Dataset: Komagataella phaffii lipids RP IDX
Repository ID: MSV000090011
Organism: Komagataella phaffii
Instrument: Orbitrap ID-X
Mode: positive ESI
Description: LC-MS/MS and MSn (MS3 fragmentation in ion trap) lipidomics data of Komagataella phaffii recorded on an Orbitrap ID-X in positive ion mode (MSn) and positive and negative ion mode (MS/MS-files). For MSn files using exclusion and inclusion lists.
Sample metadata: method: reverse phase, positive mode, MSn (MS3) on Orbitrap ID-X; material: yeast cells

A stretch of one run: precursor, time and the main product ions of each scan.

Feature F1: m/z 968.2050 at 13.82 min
148.972 39
150.128 29
221.089 27
223.981 23
239.147 30
281.073 25
288.934 21
298.936 19
344.837 15
354.971 18
357.133 19
371.030 20
400.894 17
414.926 31
428.959 19
448.504 18
460.885 25
475.825 26
489.989 16
490.293 25
535.072 25
536.317 21
590.000 23
595.984 68
609.876 19
624.035 16
625.395 18
668.998 22
669.310 15
670.023 100
683.861 25
743.958 33
757.352 36
758.050 59
844.935 28
845.923 20

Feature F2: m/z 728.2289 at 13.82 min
87.040 2
89.042 3
91.101 5
105.054 5
138.987 4
149.033 4
223.111 22
225.168 3
227.012 2
237.180 2
239.020 2
281.204 5
285.045 5
297.185 5
298.990 8
329.930 4
340.991 12
355.055 100
356.017 6
358.959 16
371.080 69
372.809 3
373.158 6
374.120 2
403.209 2
412.983 4
415.112 2
429.095 74
430.023 3
446.775 4
455.224 4
460.336 3
687.626 11
693.684 4
695.061 2

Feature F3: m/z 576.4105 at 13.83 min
88.937 43
133.111 67
134.847 6
142.170 11
149.161 8
164.969 6
177.053 12
221.222 22
228.219 10
243.130 7
253.125 11
265.245 6
277.196 53
289.296 7
297.140 5
303.275 6
304.750 23
314.657 5
315.339 12
359.208 15
386.205 7
387.121 6
427.521 7
439.860 6
446.911 14
447.370 20
448.840 13
471.146 11
475.720 5
515.676 9
516.950 13
527.330 9
530.661 8
559.444 100
560.519 6

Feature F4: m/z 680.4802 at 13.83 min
495.243 30
495.683 3
551.310 39
551.719 9
552.180 2
607.422 62
607.892 4
608.289 4
608.740 3
663.543 100
664.453 5

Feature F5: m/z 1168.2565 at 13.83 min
227.406 35
362.848 46
488.604 48
488.910 30
507.936 100

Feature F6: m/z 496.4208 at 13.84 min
89.042 79
105.141 5
133.014 49
148.977 12
177.121 40
221.080 11
226.193 5
227.163 7
240.134 10
243.161 9
271.210 36
283.153 100
283.797 5
301.136 10
361.002 7
375.318 26
479.260 11
480.142 11

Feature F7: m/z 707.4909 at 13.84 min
244.291 11
255.283 11
298.744 8
307.082 9
466.255 15
495.210 16
551.465 31
552.069 7
572.317 9
607.541 14
662.665 9
663.557 100
664.419 15
689.954 9

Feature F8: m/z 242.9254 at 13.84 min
101.869 8
106.945 100
130.019 9
138.926 7
159.866 12
165.064 11
169.182 18
173.062 32
174.954 5
177.872 14
183.028 7
186.158 14
197.050 16
202.013 23
215.271 21
218.140 16
224.962 13
226.076 17

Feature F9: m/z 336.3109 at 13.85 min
89.057 30
115.949 3
117.015 4
151.090 100
152.902 7
168.892 3
200.830 3
251.240 4
259.328 4
293.036 4
295.104 3
319.217 6

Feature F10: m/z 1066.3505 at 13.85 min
159.000 15
227.146 45
229.085 11
284.901 17
291.102 11
299.066 31
325.207 10
339.152 12
343.210 18
355.239 79
355.742 15
359.201 10
366.878 12
371.080 47
378.772 16
415.061 11
416.210 13
423.131 100
427.101 43
428.972 69
437.801 14
438.922 12
445.151 16
483.419 16
513.161 31
522.805 25
524.081 13
535.452 13
535.981 22
536.835 14
557.848 10
611.108 15
673.964 26
727.380 11
789.730 12
791.069 17

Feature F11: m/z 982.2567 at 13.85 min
149.008 56
166.997 23
221.031 100
225.101 33
239.062 45
280.981 18
285.022 34
299.060 35
341.018 14
344.951 11
355.044 90
359.025 31
371.086 15
400.984 17
414.885 8
415.186 10
419.018 15
429.009 19
460.835 16
461.215 14
475.087 46
489.100 10
534.951 29
549.052 21
562.917 10
594.944 44
608.965 61
609.417 14
612.988 9
623.024 7
637.277 9
682.988 40
697.103 39
697.657 6
771.107 58
859.173 47

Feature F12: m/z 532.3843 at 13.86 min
72.944 6
89.060 31
99.006 2
104.959 3
122.929 4
133.030 38
151.033 3
164.962 6
175.084 3
177.140 7
182.815 3
188.975 3
192.861 5
208.996 8
232.971 3
235.006 4
240.939 3
243.978 3
265.327 5
275.220 3
277.140 10
315.204 7
320.994 6
321.311 7
323.198 4
328.843 5
359.216 2
397.051 5
403.108 20
403.485 11
427.331 2
487.527 4
497.534 5
515.080 7
515.426 100
516.139 10

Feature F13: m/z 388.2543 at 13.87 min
70.983 11
83.090 3
89.018 73
111.117 39
129.087 100
133.048 58
147.044 97
155.041 4
177.102 13
180.200 4
180.928 5
185.041 4
221.125 5
223.129 4
241.244 3
259.137 23
280.794 3
292.114 5
313.353 3
327.140 3
347.178 4
353.701 4
371.218 90

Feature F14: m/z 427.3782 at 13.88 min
70.980 45
85.034 88
101.023 25
111.001 32
129.026 100
147.012 19
165.981 17
175.060 42
185.053 15
202.770 51
203.186 100
269.198 43
296.980 33
324.894 21
385.322 22
390.908 17
399.130 37
419.215 30

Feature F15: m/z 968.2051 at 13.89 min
149.068 59
159.075 24
221.160 47
222.812 17
223.194 14
225.071 24
281.820 11
299.056 20
340.968 13
344.871 18
355.118 48
359.927 15
382.995 12
403.044 10
414.924 14
427.988 19
475.039 44
488.999 14
494.174 19
503.850 13
534.914 23
535.439 17
594.817 28
595.830 12
596.514 19
604.231 10
609.329 18
668.726 17
669.035 94
683.042 14
684.192 16
757.354 52
770.409 15
831.057 20
845.161 100
863.148 13

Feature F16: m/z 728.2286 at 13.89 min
83.029 11
111.071 8
133.133 21
191.008 9
213.143 10
225.103 8
241.923 7
282.998 8
284.902 39
297.086 8
333.882 21
341.053 7
355.081 48
355.403 12
356.944 9
359.114 23
371.113 100
387.769 11
429.229 38
435.290 11
446.872 12
459.161 10
464.947 10
489.116 8
491.423 10
495.336 21
533.055 8
668.173 8
687.388 13
687.850 14
711.393 9

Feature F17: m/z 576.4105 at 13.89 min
88.993 21
104.884 9
121.044 8
133.089 51
165.017 14
177.013 13
177.808 8
207.165 11
233.129 14
271.248 8
277.220 59
297.059 7
303.997 7
304.941 15
315.183 13
321.050 6
323.264 6
372.857 6
388.961 11
413.337 16
439.748 6
441.193 6
447.256 41
447.705 6
471.195 8
541.232 14
558.874 7
559.444 100
559.747 4

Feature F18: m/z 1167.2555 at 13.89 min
133.106 88
158.874 41
223.202 47
225.769 42
228.166 39
239.096 66
240.004 30
346.842 42
485.789 38
487.889 45
534.836 88
724.771 85
799.498 53
821.950 54
846.476 75
852.842 35
940.666 29
956.006 63
1012.637 86
1059.245 45
1094.824 88
1131.939 56
1150.546 49
1155.682 100

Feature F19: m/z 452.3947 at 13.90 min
85.034 5
88.067 5
88.863 12
105.091 14
133.087 47
141.921 5
163.039 14
177.133 6
226.959 16
239.124 100
239.870 3
248.831 11
270.821 4
273.166 4
316.915 13
317.304 11
319.117 5
353.892 3
384.236 6
389.318 5
406.027 8
406.910 12
407.380 7

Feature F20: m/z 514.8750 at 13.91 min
82.949 6
87.008 2
106.910 10
119.074 2
137.066 3
190.175 5
227.118 4
231.082 4
242.906 100
243.877 3
314.147 3
327.093 6
368.089 2
371.036 3
378.268 5
468.793 3
472.538 4
496.996 3

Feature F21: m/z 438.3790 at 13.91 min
89.038 48
107.918 5
133.038 36
176.979 4
195.197 6
198.099 3
227.220 12
233.968 5
239.060 100
257.114 4
343.304 7
421.472 26

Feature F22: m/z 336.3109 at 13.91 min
89.090 27
95.009 4
151.069 100
201.138 4
247.115 8
319.229 10
336.311 5

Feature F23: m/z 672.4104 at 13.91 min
89.086 69
105.060 91
118.983 33
120.993 26
133.096 78
147.190 22
172.954 15
176.998 28
223.038 18
225.122 88
242.731 30
243.069 13
243.795 13
249.140 14
263.123 21
264.946 17
269.115 66
295.062 16
297.001 13
315.019 14
333.020 29
357.132 25
358.936 33
374.948 15
401.685 18
515.821 15
521.081 20
523.502 14
551.295 33
552.350 12
566.886 46
593.386 20
595.097 20
639.356 33
655.323 100
655.689 33

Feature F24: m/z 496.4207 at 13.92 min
133.146 52
177.046 5
199.938 13
228.261 14
235.005 10
238.942 6
251.097 13
271.180 13
272.122 8
283.262 100
293.225 6
307.248 11
315.267 9
375.184 67
451.301 27
479.461 48

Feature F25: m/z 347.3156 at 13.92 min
71.024 76
85.051 100
88.916 27
97.022 26
107.068 18
109.008 16
113.126 30
149.067 23
151.138 39
170.075 11
180.883 17
214.215 35
220.915 24
231.137 33
242.749 19
247.880 41
291.079 18
305.049 15

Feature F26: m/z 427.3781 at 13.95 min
105.123 4
110.951 21
129.024 20
139.165 6
147.131 6
158.912 5
185.048 5
203.129 22
222.907 8
254.755 5
269.147 19
281.097 5
283.856 8
287.128 19
315.334 4
359.123 5
427.373 100

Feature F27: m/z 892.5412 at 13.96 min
271.109 4
311.168 8
341.054 8
354.653 6
355.048 17
355.351 5
371.147 4
434.022 3
441.474 3
471.357 3
473.136 5
479.286 8
490.349 3
492.856 3
502.869 5
592.859 3
665.670 4
671.853 4
684.467 3
687.591 3
688.831 17
725.759 5
734.344 4
756.651 11
771.340 9
771.643 5
772.294 5
785.993 3
824.567 25
846.702 3
869.322 4
874.119 8
875.509 100
876.458 6
876.863 4
878.052 4

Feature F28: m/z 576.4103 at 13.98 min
88.953 43
90.882 9
120.885 7
123.157 4
164.985 23
177.065 5
252.744 8
277.188 27
283.264 6
288.861 11
314.930 7
321.323 38
403.396 11
447.302 9
453.400 5
496.750 7
499.417 7
559.381 100
559.956 23

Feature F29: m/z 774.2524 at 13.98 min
90.999 17
148.996 38
167.080 12
221.088 100
225.136 24
227.199 8
239.091 35
244.928 5
256.778 5
281.057 17
285.080 19
295.093 7
299.100 13
299.822 6
340.971 5
344.856 4
355.006 51
355.355 5
359.020 46
374.956 4
401.033 28
419.037 18
429.047 30
475.003 56
475.352 4
476.114 11
489.097 34
552.837 8
563.111 10
563.502 7
568.759 6
605.488 4
638.596 3
651.252 19
653.367 5
667.336 9

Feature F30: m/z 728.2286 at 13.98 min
91.048 4
131.049 6
216.995 6
223.058 42
226.960 4
228.109 6
280.973 17
284.209 5
284.877 4
297.164 26
299.136 12
301.204 4
310.163 5
319.664 10
326.989 6
340.874 8
355.054 100
355.407 3
358.132 10
359.391 9
370.873 12
379.215 5
429.054 64
441.218 8
455.369 9
505.229 4
565.730 4
686.379 7
687.708 6
711.551 8
